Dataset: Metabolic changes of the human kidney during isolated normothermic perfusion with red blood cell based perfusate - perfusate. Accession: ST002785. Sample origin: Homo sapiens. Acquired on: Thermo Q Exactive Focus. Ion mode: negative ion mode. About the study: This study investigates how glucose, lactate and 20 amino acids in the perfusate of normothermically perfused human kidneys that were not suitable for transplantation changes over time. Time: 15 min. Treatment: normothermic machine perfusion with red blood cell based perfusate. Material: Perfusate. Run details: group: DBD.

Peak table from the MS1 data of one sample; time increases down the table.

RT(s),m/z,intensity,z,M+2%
731,290.889,2.1e5,-,-
731,194.946,1.3e5,-,-
731,311.892,1.2e5,-,-
731,312.868,1.2e5,-,-
731,287.397,8.7e4,-,-
731,241.012,8.5e4,-,-
731,205.159,4.6e4,-,-
731,290.934,3.9e4,-,-
731,311.168,3.6e4,-,-
731,174.891,9.9e4,-,-
731,196.895,9.1e4,-,-
731,410.845,5.2e4,-,-
731,465.040,3.3e4,-,-
732,349.098,7.1e4,-,-
732,466.786,5.7e4,-,-
732,149.009,3.4e4,-,-
732,224.096,6.7e4,-,-
732,296.873,6.7e4,-,-
732,399.837,3.8e4,-,-
733,158.994,2.3e5,-,-
733,640.750,9.5e4,-,-
733,386.034,6.8e4,-,-
733,177.964,5.1e4,-,-
733,346.855,9.8e4,-,-
733,430.832,5.8e4,-,-
733,597.974,5.0e4,-,-
733,256.966,4.2e4,-,-
733,159.992,1.1e5,-,-
733,633.843,4.8e4,-,-
733,139.000,4.1e4,-,-
733,122.033,3.5e4,-,-
734,192.957,2.4e5,-,-
734,139.975,1.4e5,-,-
734,139.994,7.0e4,-,-
734,455.080,4.4e4,-,-
734,430.298,4.2e4,-,-
734,482.032,3.5e4,-,-
734,348.844,9.0e4,-,-
734,213.916,2.1e5,-,-
734,250.868,1.4e5,-,-
734,103.003,9.0e4,-,-
734,501.995,7.0e4,-,-
734,583.818,4.2e4,-,-
734,173.071,4.1e4,-,-
734,560.776,3.9e4,-,-
734,79.957,3.3e4,-,-
735,274.931,2.3e5,-,-
735,205.159,4.5e4,-,-
735,374.866,3.4e4,-,-
735,445.079,8.8e4,-,-
735,199.957,4.6e4,-,-
735,258.944,3.9e4,-,-
735,161.108,3.4e4,-,-
735,384.055,2.2e5,-,-
735,408.866,1.4e5,-,-
735,187.107,8.0e4,-,-
735,309.900,5.5e4,-,-
735,125.900,4.2e4,-,-
735,153.992,3.4e4,-,-
736,294.902,5.2e4,-,-
736,96.986,3.5e4,-,-
736,464.787,2.4e5,-,-
736,160.949,1.4e5,-,-
736,212.957,1.1e5,-,-
736,144.973,3.8e4,-,-
736,160.968,4.9e4,-,-
736,134.894,4.2e4,-,-
736,212.995,3.8e4,-,-
736,351.094,3.7e4,-,-
736,236.861,3.7e4,-,-
736,762.782,3.4e4,-,-
737,116.959,7.8e4,-,-
737,288.083,3.2e4,-,-
737,115.007,2.5e5,-,-
737,310.934,4.9e4,-,-
737,253.216,3.6e4,-,-
737,159.893,3.5e4,-,-
738,168.050,6.1e4,-,-
738,332.083,1.4e5,-,-
738,662.731,4.6e4,-,-
738,95.986,4.0e4,-,-
738,122.025,3.8e4,-,-
738,624.776,8.0e4,-,-
738,157.043,6.1e4,-,-
738,119.070,4.6e4,-,-
739,586.822,2.2e5,-,-
739,546.789,4.0e4,-,-
739,80.011,3.6e4,-,-
739,394.872,5.8e4,-,-
739,220.887,4.6e4,-,-
739,111.009,1.6e5,-,-
739,289.075,1.2e5,-,-
739,209.030,7.3e4,-,-
739,207.014,4.1e4,-,-
739,228.004,3.9e4,-,-
740,234.894,2.3e5,-,-
740,205.035,1.4e5,-,-
740,149.009,8.6e4,-,-
740,646.758,6.0e4,-,-
740,521.980,5.1e4,-,-
740,470.879,3.3e4,-,-
740,236.918,7.5e4,-,-
740,411.861,4.5e4,-,-
740,334.850,4.2e4,-,-
740,221.104,3.9e4,-,-
740,684.714,3.5e4,-,-
740,697.942,3.3e4,-,-
740,315.041,2.1e5,-,-
740,360.932,6.0e4,-,-
740,276.949,4.1e4,-,-
741,161.045,2.7e5,-,-
741,177.040,1.7e5,-,-
741,157.050,1.1e5,-,-
741,414.874,1.0e5,-,-
741,191.055,6.9e4,-,-
741,190.035,6.8e4,-,-
741,272.062,6.0e4,-,-
741,205.071,4.9e4,-,-
741,605.956,4.2e4,-,-
741,140.012,4.1e4,-,-
741,332.871,2.0e5,-,-
741,128.035,1.5e5,-,-
741,608.803,1.5e5,-,-
741,530.817,1.4e5,-,-
741,466.013,1.2e5,-,-
741,163.024,1.2e5,-,-
741,252.905,1.1e5,-,-
741,162.041,8.8e4,-,-
741,115.003,7.4e4,-,-
741,247.990,7.1e4,-,-
741,281.248,6.0e4,-,-
741,450.812,4.8e4,-,-
741,145.050,4.4e4,-,-
741,214.939,3.8e4,-,-
741,134.865,3.6e4,-,-
741,290.861,3.6e4,-,-
741,115.007,2.7e5,-,-
741,570.848,2.5e5,-,-
741,392.892,2.3e5,-,-
741,296.895,1.5e5,-,-
741,412.856,9.3e4,-,-
741,180.952,8.3e4,-,-
741,189.077,8.2e4,-,-
741,582.000,6.5e4,-,-
741,659.986,6.2e4,-,-
741,205.159,5.4e4,-,-
741,132.030,4.3e4,-,-
741,156.012,4.2e4,-,-
741,224.978,4.1e4,-,-
741,143.035,3.6e4,-,-
741,280.908,3.5e4,-,-
741,117.056,3.2e4,-,-
742,330.882,1.5e5,-,-
742,344.319,1.3e5,-,-
742,318.876,1.2e5,-,-
742,630.785,1.1e5,-,-
742,474.895,8.4e4,-,-
742,158.046,6.1e4,-,-
742,274.960,4.5e4,-,-
742,486.021,4.3e4,-,-
742,264.933,4.1e4,-,-
742,240.992,1.3e5,-,-
742,280.900,9.3e4,-,-
742,204.913,9.2e4,-,-
742,186.077,7.9e4,-,-
742,198.981,6.9e4,-,-
742,526.079,5.2e4,-,-
742,528.827,4.4e4,-,-
742,288.082,3.9e4,-,-
742,293.176,3.4e4,-,-
743,274.887,2.4e5,-,-
743,240.973,1.3e5,-,-
743,336.970,1.3e5,-,-
743,668.740,5.6e4,-,-
743,135.030,5.1e4,-,-
743,317.976,4.0e4,-,-
743,466.058,1.5e5,-,-
743,378.897,1.4e5,-,-
743,322.994,9.6e4,-,-
743,286.916,8.7e4,-,-
743,82.003,8.0e4,-,-
743,140.979,7.7e4,-,-
743,434.839,6.3e4,-,-
743,603.982,5.4e4,-,-
743,496.877,5.4e4,-,-
743,116.035,4.2e4,-,-
743,219.175,4.0e4,-,-
743,336.890,3.3e4,-,-
743,220.944,2.8e5,-,-
744,274.916,1.8e5,-,-
744,356.889,1.2e5,-,-
744,141.052,1.0e5,-,-
744,144.111,7.6e4,-,-
744,76.979,7.5e4,-,-
744,98.967,5.9e4,-,-
744,279.989,5.4e4,-,-
744,241.217,5.2e4,-,-
744,592.829,2.2e5,-,-
744,400.879,8.8e4,-,-
744,168.050,7.1e4,-,-
